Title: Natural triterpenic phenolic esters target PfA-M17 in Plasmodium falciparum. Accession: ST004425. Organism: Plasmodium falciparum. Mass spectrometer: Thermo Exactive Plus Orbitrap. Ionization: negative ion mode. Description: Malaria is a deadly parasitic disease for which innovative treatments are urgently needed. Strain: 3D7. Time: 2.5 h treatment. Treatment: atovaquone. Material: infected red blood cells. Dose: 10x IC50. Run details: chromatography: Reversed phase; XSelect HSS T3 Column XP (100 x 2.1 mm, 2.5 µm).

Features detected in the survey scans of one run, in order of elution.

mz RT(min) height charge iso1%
285.125 19.60 1.2e6 - -
334.178 19.60 1.1e6 - -
413.265 19.60 9.5e5 - -
361.226 19.60 8.2e5 - -
337.207 19.60 7.3e5 - -
364.212 19.60 6.3e5 - -
305.207 19.60 5.9e5 - -
275.128 19.60 4.9e5 - -
526.385 19.60 4.7e5 - -
325.249 19.61 1.7e6 - -
306.183 19.61 1.3e6 - -
392.243 19.61 1.1e6 - -
329.244 19.62 5.0e6 1 18
358.259 19.62 3.6e6 1 13
407.267 19.62 4.7e5 - -
278.176 19.63 4.2e6 1 17
326.197 19.63 3.0e6 - -
316.168 19.63 2.4e6 1 17
384.238 19.63 1.9e6 1 21
292.191 19.63 1.6e6 - -
389.244 19.63 1.6e6 1 29
347.233 19.63 1.2e6 - -
579.401 19.63 1.2e6 1 32
464.300 19.63 1.1e6 1 34
341.196 19.63 1.0e6 - -
431.311 19.63 7.0e5 - -
334.201 19.63 7.0e5 - -
373.221 19.63 6.8e5 - -
293.223 19.63 4.8e5 - -
591.400 19.63 4.7e5 - -
411.249 19.63 4.7e5 - -
563.405 19.64 4.0e6 1 34
593.416 19.64 2.8e6 1 34
521.358 19.64 2.2e6 1 31
581.416 19.64 1.8e6 1 32
403.259 19.64 1.6e6 1 30
594.447 19.64 1.3e6 1 34
561.389 19.64 1.3e6 1 33
507.342 19.64 1.1e6 - -
306.207 19.64 1.0e6 - -
